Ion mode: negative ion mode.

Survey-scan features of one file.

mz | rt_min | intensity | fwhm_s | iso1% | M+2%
174.860 | 9.64 | 1.0e1 | 7 | - | -
145.904 | 9.64 | 8.7e0 | 12 | - | -
187.888 | 9.64 | 6.1e0 | 18 | - | -
100.934 | 9.66 | 1.6e1 | 8 | - | -
140.899 | 9.66 | 1.2e1 | 29 | - | -
101.970 | 9.69 | 8.1e0 | 14 | - | -
163.893 | 9.69 | 5.1e0 | 7 | - | -
223.835 | 9.69 | 4.1e0 | 8 | - | -
117.928 | 9.71 | 1.9e1 | 23 | - | -
245.859 | 9.71 | 6.1e0 | 6 | - | -
368.973 | 9.73 | 1.9e1 | 6 | - | -
190.884 | 9.74 | 1.4e1 | 8 | - | -
198.895 | 9.74 | 5.1e0 | 19 | - | -
305.792 | 9.76 | 8.1e0 | 10 | - | -
259.815 | 9.76 | 7.1e0 | 8 | - | -
304.789 | 9.80 | 1.0e1 | 22 | - | -
144.894 | 9.83 | 2.5e1 | 9 | - | -
178.844 | 9.83 | 1.8e1 | 5 | - | -
156.896 | 9.85 | 2.7e1 | 15 | - | -
174.868 | 9.85 | 1.4e1 | 28 | - | -
163.897 | 9.85 | 6.1e0 | 5 | - | -
184.891 | 9.85 | 5.1e0 | 11 | - | -
508.631 | 9.85 | 4.0e0 | 6 | - | -
145.893 | 9.90 | 5.1e0 | 6 | - | -
236.868 | 9.90 | 4.1e0 | 8 | - | -
165.902 | 9.91 | 5.1e0 | 8 | - | -
298.794 | 9.91 | 5.1e0 | 8 | - | -
176.856 | 9.93 | 1.2e1 | 7 | - | -
201.890 | 9.93 | 7.1e0 | 16 | - | -
125.903 | 9.95 | 3.6e0 | 10 | - | -
261.823 | 9.97 | 1.1e1 | 6 | - | -
344.864 | 9.97 | 8.1e0 | 8 | - | -
112.983 | 9.97 | 8.1e0 | 6 | - | -
148.901 | 9.98 | 1.1e1 | 31 | - | -
244.857 | 10.00 | 9.1e0 | 12 | - | -
305.787 | 10.02 | 6.1e0 | 10 | - | -
137.008 | 10.03 | 1.5e1 | 19 | - | -
134.894 | 10.03 | 9.1e0 | 14 | - | -
167.974 | 10.03 | 9.1e0 | 14 | - | -
531.261 | 10.03 | 8.1e0 | 7 | - | -
245.818 | 10.03 | 5.1e0 | 8 | - | -
201.890 | 10.05 | 7.1e0 | 16 | - | -
242.866 | 10.07 | 8.1e0 | 7 | - | -
485.288 | 10.08 | 1.2e1 | 7 | - | -
248.942 | 10.08 | 9.1e0 | 16 | - | -
136.892 | 10.08 | 5.1e0 | 7 | - | -
129.943 | 10.08 | 4.9e0 | 9 | - | -
178.845 | 10.10 | 1.4e1 | 14 | - | -
104.927 | 10.10 | 4.1e0 | 12 | - | -
156.894 | 10.14 | 2.8e1 | 17 | - | -
262.817 | 10.14 | 1.1e1 | 10 | - | -
260.819 | 10.15 | 1.3e1 | 13 | - | -
174.863 | 10.17 | 2.5e1 | 19 | - | -
218.856 | 10.17 | 5.1e0 | 5 | - | -
118.930 | 10.20 | 1.3e1 | 6 | - | -
148.898 | 10.20 | 1.1e1 | 13 | - | -
339.199 | 10.20 | 9.1e0 | 7 | - | -
248.809 | 10.22 | 3.0e0 | 7 | - | -
270.860 | 10.24 | 9.1e0 | 8 | - | -
143.898 | 10.25 | 1.1e1 | 18 | - | -
401.799 | 10.27 | 6.1e0 | 4 | - | -
187.892 | 10.27 | 6.1e0 | 14 | - | -
146.896 | 10.29 | 2.3e1 | 10 | - | -
140.898 | 10.29 | 1.3e1 | 8 | - | -
362.748 | 10.31 | 5.1e0 | 10 | - | -
100.932 | 10.32 | 2.0e1 | 18 | - | -
137.007 | 10.32 | 1.2e1 | 15 | - | -
102.938 | 10.34 | 1.6e1 | 13 | - | -
114.936 | 10.34 | 1.3e1 | 4 | - | -
270.865 | 10.34 | 9.9e0 | 8 | - | -
112.983 | 10.34 | 8.1e0 | 3 | - | -
190.887 | 10.34 | 6.1e0 | 10 | - | -
229.189 | 10.34 | 3.0e0 | 6 | - | -
142.893 | 10.36 | 1.2e1 | 9 | - | -
125.932 | 10.36 | 6.1e0 | 11 | - | -
474.269 | 10.39 | 2.5e1 | 9 | - | -
140.900 | 10.39 | 1.2e1 | 11 | - | -
340.855 | 10.39 | 8.1e0 | 4 | - | -
146.931 | 10.42 | 9.8e0 | 5 | - | -
265.148 | 10.42 | 7.1e0 | 9 | - | -
103.918 | 10.42 | 4.6e0 | 6 | - | -
142.944 | 10.44 | 5.0e0 | 10 | - | -
117.927 | 10.48 | 1.7e1 | 16 | - | -
134.896 | 10.48 | 9.1e0 | 16 | - | -
144.889 | 10.49 | 2.5e1 | 11 | - | -
474.259 | 10.49 | 2.4e1 | 7 | 46 | -
249.153 | 10.49 | 1.0e1 | 12 | - | -
148.900 | 10.49 | 8.5e0 | 15 | - | -
180.841 | 10.51 | 1.1e1 | 13 | - | -
101.966 | 10.51 | 6.1e0 | 7 | - | -
502.297 | 10.53 | 2.8e1 | 6 | - | -
100.936 | 10.54 | 2.6e1 | 7 | - | -
140.901 | 10.58 | 1.5e1 | 7 | - | -
563.306 | 10.61 | 1.3e1 | 7 | - | -
145.891 | 10.61 | 8.1e0 | 12 | - | -
101.970 | 10.61 | 8.1e0 | 5 | - | -
201.885 | 10.61 | 8.1e0 | 11 | - | -
134.894 | 10.61 | 7.1e0 | 8 | - | -
219.843 | 10.61 | 5.1e0 | 10 | - | -
140.898 | 10.63 | 1.4e1 | 10 | - | -
